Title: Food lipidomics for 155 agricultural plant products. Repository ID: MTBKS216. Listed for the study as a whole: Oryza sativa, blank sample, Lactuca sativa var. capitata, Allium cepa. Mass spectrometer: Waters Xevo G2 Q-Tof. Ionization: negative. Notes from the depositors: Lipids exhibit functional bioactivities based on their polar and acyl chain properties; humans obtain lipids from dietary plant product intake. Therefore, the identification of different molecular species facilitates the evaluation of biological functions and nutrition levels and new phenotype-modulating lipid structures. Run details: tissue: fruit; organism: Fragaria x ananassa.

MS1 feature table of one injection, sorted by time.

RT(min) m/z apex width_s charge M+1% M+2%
7.71 263.889 4.3e2 2 - - -
7.71 121.037 1.6e2 2 - - -
7.71 106.040 1.8e2 2 - - -
7.71 187.939 3.8e2 2 - - -
7.71 231.928 1.8e2 2 - - -
7.72 176.841 3.5e2 2 - - -
7.72 255.824 2.8e2 1 - - -
7.72 257.819 2.2e2 3 - - -
7.72 321.901 1.2e2 2 - - -
7.72 195.807 2.3e2 2 - - -
7.72 146.964 2.1e2 2 - - -
7.73 144.883 3.2e2 4 - - -
7.73 136.052 3.0e2 2 - - -
7.73 293.172 1.2e2 3 - - -
7.73 696.471 1.2e2 2 - - -
7.73 255.819 3.4e2 2 - - -
7.73 174.954 2.2e2 2 - - -
7.73 697.483 2.3e2 1 - - -
7.73 286.754 1.0e2 2 - - -
7.74 671.480 3.8e2 2 - - -
7.74 279.859 1.3e2 2 - - -
7.74 226.906 1.2e2 1 - - -
7.74 174.967 1.1e2 2 - - -
7.75 913.680 1.9e2 2 - - -
7.75 137.011 1.8e2 2 - - -
7.75 115.001 3.7e2 3 - - -
7.75 221.904 1.6e2 1 - - -
7.75 133.042 1.5e2 1 - - -
7.75 319.228 1.4e2 3 - - -
7.75 669.456 3.4e2 4 - - -
7.75 146.877 1.5e2 2 - - -
7.76 257.820 2.7e2 2 - - -
7.76 134.037 1.9e2 1 - - -
7.76 127.055 1.0e2 1 - - -
7.77 195.810 2.8e2 1 - - -
7.77 148.049 1.8e2 2 - - -
7.77 242.071 1.1e2 1 - - -
7.78 219.847 4.3e2 5 - - -
7.78 164.835 2.2e2 1 - - -
7.78 697.485 2.8e2 2 - - -
7.78 142.878 2.6e2 3 - - -
7.78 159.974 2.3e2 2 - - -
7.78 125.031 1.0e2 2 - - -
7.79 802.563 9.5e1 2 - - -
7.79 671.462 3.7e2 3 - - -
7.79 615.498 1.0e2 2 - - -
7.80 862.684 3.1e2 4 - - -
7.80 191.851 1.0e2 2 - - -
7.80 144.881 3.8e2 3 - - -
7.80 261.890 1.6e2 2 - - -
7.81 199.811 2.2e2 3 - - -
7.81 197.808 4.8e2 4 - - -
7.81 121.040 2.2e2 1 - - -
7.82 150.065 1.9e2 2 - - -
7.83 195.808 4.8e2 4 - - -
7.83 697.474 2.5e2 1 - - -
7.83 221.843 2.4e2 2 - - -
7.84 695.473 2.9e2 5 - - -
7.84 134.035 1.4e2 2 - - -
7.84 319.227 1.2e2 2 - - -
7.85 693.456 2.7e2 3 - - -
7.85 672.475 2.5e2 2 - - -
7.85 115.921 1.2e2 3 - - -
7.85 257.819 2.3e2 1 - - -
7.85 162.836 8.5e1 2 - - -
7.85 158.894 1.4e2 2 - - -
7.86 142.882 3.0e2 6 - - -
7.86 159.978 3.4e2 2 - - -
7.86 300.200 2.0e2 2 - - -
7.86 159.893 1.1e2 2 - - -
7.87 199.806 2.1e2 3 - - -
7.87 115.004 1.8e2 5 - - -
7.87 135.042 1.0e2 2 - - -
7.87 696.465 2.2e2 3 - - -
7.87 187.939 1.8e2 2 - - -
7.88 670.463 1.9e2 2 - - -
7.88 124.053 1.1e2 2 - - -
7.88 146.966 2.7e2 6 - - -
7.88 138.015 1.9e2 3 - - -
7.88 293.175 9.6e1 2 - - -
7.88 130.040 1.9e2 2 - - -
7.89 106.039 2.3e2 2 - - -
7.89 139.004 1.8e2 2 - - -
7.89 989.780 2.4e2 1 - - -
7.89 119.945 1.0e2 2 - - -
7.90 127.052 3.1e2 1 - - -
7.90 697.494 2.1e2 2 - - -
7.90 122.036 1.3e2 3 - - -
7.90 320.714 2.4e2 3 - - -
7.90 136.049 1.3e2 4 - - -
7.91 115.004 1.8e2 3 - - -
7.91 134.031 1.5e2 5 - - -
7.91 139.015 1.7e2 1 - - -
7.92 788.665 1.6e2 1 - - -
7.92 180.843 4.1e2 2 - - -
7.93 144.879 3.0e2 1 - - -
7.93 204.935 1.7e2 2 - - -
7.93 671.466 3.8e2 3 - - -
7.93 255.826 3.2e2 2 - - -
7.93 129.934 8.9e1 1 - - -
